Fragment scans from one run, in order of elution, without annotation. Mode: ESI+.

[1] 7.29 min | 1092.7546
107.0917 3
253.8217 3
268.1641 3
318.1659 7
319.1800 6
386.2534 3
427.3214 3
427.3343 6
428.3098 4
430.2911 100
431.2940 32
432.2907 8
433.3546 4
435.2700 11
436.2742 5
495.2690 4
663.4645 4
685.4343 33
686.4341 14
687.4383 6
688.4398 4

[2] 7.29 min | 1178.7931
203.1075 6
248.1256 7
259.1688 12
260.1730 4
266.1399 5
322.2057 4
404.2052 9
456.3071 11
502.1906 3
516.3298 100
517.3347 36
518.3409 7
519.3165 6
520.3026 6
522.3198 3
549.3290 4
685.4338 5
686.4165 4

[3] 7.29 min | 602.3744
130.0776 22
136.0442 20
151.1283 22
157.0950 23
175.0819 24
201.1268 22
202.1272 22
218.1578 26
228.1406 35
230.1517 21
247.1439 29
261.0964 21
325.2406 23
394.8475 24
416.6591 21
482.3168 32
487.2888 23
490.2369 27
517.3664 44
525.3444 25
542.3445 26
602.3717 100

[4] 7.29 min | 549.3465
107.0834 34
135.0501 35
161.1016 38
179.0686 44
181.0884 32
189.1343 33
221.1187 43
248.1171 35
264.7787 32
322.1586 32
338.1516 45
377.1890 71
377.2169 38
378.1891 32
437.1984 53
437.2282 50
438.2261 59
448.2882 38
489.3135 38
532.4437 38
546.3883 34
549.3450 100

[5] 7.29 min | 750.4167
185.0996 11
215.0732 13
249.1027 10
331.1357 11
387.2045 13
413.2777 10
471.1555 11
477.7942 12
487.1725 13
633.4396 12
685.4315 45
686.4441 27
693.3411 22
694.4568 11
696.3765 14
709.3769 100
710.3867 32
711.3785 74
712.3849 32
748.5026 15
748.5496 14
748.7947 13

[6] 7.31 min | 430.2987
91.0791 51
133.9353 37
149.0656 48
151.9370 48
159.0193 68
174.1300 73
186.1192 56
202.0793 55
223.1657 73
229.0464 48
230.1049 45
237.1840 42
240.1234 61
250.1192 62
256.0591 58
280.1359 42
318.1666 100
384.2614 51
385.1827 38
392.2853 51
427.3246 49
428.4270 59

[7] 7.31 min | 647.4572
99.0768 10
121.0656 18
138.0083 9
139.0748 18
151.0771 9
155.1033 10
161.0613 9
195.0615 16
195.0929 9
213.0749 25
253.0646 10
311.0768 10
393.2359 11
423.2029 20
424.2071 16
425.2084 14
525.8513 9
535.3278 100
536.3149 10
537.3396 20
591.3962 22
645.5344 10

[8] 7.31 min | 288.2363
87.9907 13
109.0075 13
117.9811 14
171.1019 16
174.0967 24
185.1214 15
187.0926 14
200.1093 15
214.1254 17
217.1503 13
230.1538 39
232.1737 21
235.9014 13
241.0835 17
249.8266 13
258.1796 26
259.1878 13
263.1589 16
272.2006 100
273.2089 43
274.2155 14
288.2337 98

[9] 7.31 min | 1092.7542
107.9668 8
137.1375 8
222.8804 7
250.1853 8
318.1632 13
319.1746 11
427.2883 7
429.3232 12
430.2931 100
430.3845 8
431.2951 44
431.3460 33
432.3498 9
435.2759 14
436.2469 8
575.0945 9
607.3863 8
647.4650 9
648.4471 8
685.4302 28
686.4378 19
687.4766 9

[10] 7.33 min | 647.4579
112.0498 2
147.0869 2
151.0390 3
159.0319 2
169.0850 2
211.0595 4
213.0744 4
291.1226 3
301.1769 2
365.1775 3
423.1943 3
461.2494 3
535.3239 16
536.3190 8
537.3340 7
538.3445 4
590.4500 3
591.3859 3
592.3975 3
633.2448 2
645.4851 2
647.4494 100

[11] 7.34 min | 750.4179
107.9689 7
119.0493 8
161.0966 10
205.0835 14
235.0981 8
251.0927 16
261.0773 8
297.1321 7
396.1659 7
471.1425 10
637.2840 10
653.3077 9
685.4298 15
689.5257 7
693.3478 13
694.3518 15
695.3519 11
696.3521 8
709.3764 100
710.3829 52
711.3834 42
712.3785 30

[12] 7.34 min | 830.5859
174.1011 31
231.1028 29
249.1072 33
265.1385 23
286.1491 30
288.1574 33
295.1187 67
374.1724 35
391.2964 30
486.2775 33
501.1512 23
580.4234 30
582.3626 32
659.4468 35
686.4438 26
718.4450 34
768.5278 27
770.5544 58
771.5257 26
774.5338 23
828.5570 71
830.5781 100

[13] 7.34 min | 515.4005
70.9218 62
92.8657 100
109.0989 84
140.8897 67
143.0906 72
149.0899 64
198.0620 50
209.0849 53
220.1256 55
249.1349 70
257.2455 62
266.1474 62
362.1931 52
401.3803 62
414.2491 58
414.8940 64
419.1005 64
458.4294 87
488.6565 64
512.5367 53
513.2894 56
513.3882 62

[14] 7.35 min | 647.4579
121.0664 12
147.1156 13
167.0669 14
193.0506 22
195.0559 13
213.0758 38
229.0762 20
255.0724 13
279.1637 12
300.9694 12
399.2096 14
411.2852 13
423.2007 37
425.2190 21
429.2616 12
441.8387 12
462.2465 12
518.3062 16
535.3204 100
536.3260 17
537.3295 27
589.4326 16

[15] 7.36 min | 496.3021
137.0954 84
159.0342 67
214.0726 80
223.8736 60
235.0459 91
253.9072 67
256.1735 78
283.1684 100
293.3392 98
303.0481 91
309.1382 82
311.2028 71
313.1581 69
323.2335 60
327.2968 62
330.7408 60
339.1660 87
343.0219 64
359.1273 80
367.2174 67
430.9911 69
481.4977 96

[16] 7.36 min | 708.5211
207.0663 12
237.1132 12
251.0420 15
278.1968 14
327.0724 18
383.1421 33
384.1438 13
439.1984 99
440.2060 20
455.7523 12
495.2612 100
496.1462 12
496.1817 12
496.2723 55
497.2754 18
551.3267 44
552.3224 28
607.3884 62
608.3935 40
608.8717 13
663.4507 34
664.4417 28

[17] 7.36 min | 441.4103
109.0801 28
109.1030 32
208.0384 42
254.0753 35
254.1007 30
254.2925 27
254.9453 27
264.0358 39
284.2976 87
285.2917 50
297.1317 30
302.3057 31
310.9677 28
317.1294 27
324.6592 33
325.1471 29
352.6783 100
353.6832 47
354.1696 42
354.6787 28
423.3712 27
424.3972 38

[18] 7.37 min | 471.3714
108.0412 12
111.0449 10
121.0335 9
121.0970 10
129.9800 9
133.1004 10
154.1181 9
158.9313 12
179.8435 13
202.1667 10
250.0605 77
306.1235 62
307.1251 16
362.1886 51
363.1689 19
363.1937 21
381.3287 10
407.2989 9
418.2339 14
419.2671 12
468.7865 11
471.3658 100

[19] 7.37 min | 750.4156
251.0916 7
333.0668 9
521.1983 9
575.3707 7
637.2744 7
654.3124 7
685.4286 36
686.4364 14
688.4937 9
693.3511 25
694.3503 13
695.3548 19
696.3483 8
708.5310 8
709.3754 100
710.3845 41
711.3763 39
712.3826 24
713.3889 10
744.4708 7
748.5035 8
748.5405 8

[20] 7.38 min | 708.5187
135.0756 11
162.1467 11
222.1559 11
327.0857 19
383.0684 11
383.1480 29
384.1446 11
384.3276 14
439.2015 69
440.2065 40
447.8672 12
495.2630 100
496.2650 38
551.3282 57
552.3293 22
607.3936 57
608.3973 23
663.4608 15
664.4561 12
688.4623 12
701.4136 11
706.4942 15

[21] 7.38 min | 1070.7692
86.8704 4
135.0039 5
141.0291 5
150.0848 8
178.1161 6
204.0817 4
213.0171 4
220.1687 5
221.1732 26
222.1863 5
250.1754 22
266.1767 8
362.2957 5
363.3045 7
409.2686 5
413.2694 6
596.5544 4
685.4330 100
686.4398 46
687.4431 20
688.4442 5
704.3791 5

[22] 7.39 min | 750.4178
205.0837 12
251.0894 15
463.2831 18
633.4401 13
635.3881 14
636.3882 12
653.3127 18
655.3163 13
685.4338 35
686.4227 17
687.4789 13
689.5030 12
693.3503 36
694.3544 13
695.3554 36
709.3799 100
710.3812 85
711.3820 69
712.3712 32
747.4937 20
748.5033 32
748.5416 18

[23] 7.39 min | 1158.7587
105.0379 22
226.9547 24
277.9183 21
417.6837 19
457.4114 19
460.8744 18
493.4373 24
495.2605 20
495.3579 25
496.2892 100
497.2908 46
498.4858 18
498.5169 19
499.3144 20
499.6863 20
535.3090 19
551.3188 32
670.4010 20
685.4284 80
686.4344 68
823.5417 20
926.6187 18

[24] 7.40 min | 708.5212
307.1101 10
327.0736 10
364.1726 9
383.1399 42
384.1507 11
385.1428 8
439.2047 82
440.2066 34
441.2048 12
495.2654 100
496.2727 56
497.2798 16
551.3283 54
552.3326 27
607.3892 48
608.3938 21
610.4156 11
663.4502 14
664.4464 11
670.4528 8
687.4749 14
706.4750 12

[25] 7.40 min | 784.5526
57.0124 8
91.0393 10
107.0750 14
122.0968 100
123.0959 23
124.0870 17
125.0870 10
199.0745 10
242.1199 9
440.2092 8
452.3172 10
452.8273 12
454.1483 10
495.2578 14
495.3097 11
496.2892 9
525.8651 10
538.3527 11
551.3286 9
559.1176 9
685.4318 10
747.4001 10

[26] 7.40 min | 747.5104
205.0838 16
251.0883 31
252.0958 17
269.0973 22
269.1234 9
575.3462 13
576.3726 10
632.3959 10
667.5295 11
685.4288 19
687.4711 9
688.4912 11
689.5198 10
693.3406 33
694.3534 14
695.3339 11
709.3784 100
710.3853 48
711.3773 42
744.5378 13
745.5328 14
747.5005 34

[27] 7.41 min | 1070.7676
129.9892 13
175.0662 16
195.0958 14
220.1611 20
238.9067 14
250.1768 15
251.1844 16
267.1777 14
355.0771 16
357.1315 15
404.2605 17
404.2965 17
406.2671 16
406.3338 38
409.3165 16
421.1322 13
437.8863 14
477.9456 15
537.8864 15
663.4431 13
685.4346 100
686.4363 41

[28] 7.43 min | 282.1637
93.0729 41
105.0693 33
106.0521 40
106.8735 30
107.0608 34
120.0570 57
123.0807 47
124.0853 32
128.0533 33
135.1141 66
142.1089 39
163.1060 32
180.0770 49
183.0689 53
197.0716 32
197.0912 31
204.0731 30
209.1193 34
226.0993 100
228.1137 39
249.1129 32
266.1668 32

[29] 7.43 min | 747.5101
205.0857 21
223.0934 11
233.0805 20
251.0907 53
252.0982 11
317.1709 11
463.2366 12
575.3425 14
576.3783 12
632.3922 13
636.3967 12
685.4282 20
687.4728 21
693.3497 23
694.3595 19
709.3766 100
710.3796 48
711.3752 41
744.2922 13
744.5414 17
745.5416 21
747.5005 73

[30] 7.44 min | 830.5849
145.0087 41
154.1156 39
171.0954 45
187.1170 42
228.1508 38
249.1096 47
270.3229 38
272.1651 42
288.1559 50
306.1684 47
316.0142 39
316.1592 64
374.1549 40
389.1928 44
409.2618 43
575.3589 40
658.4270 41
693.5657 47
770.5491 49
771.5381 41
772.5372 44
828.5565 100

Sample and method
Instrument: maXis
This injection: extract: methanol; run type: standard; dose: 10 µM
Project: NIH Pharmacologically Active Library
MassIVE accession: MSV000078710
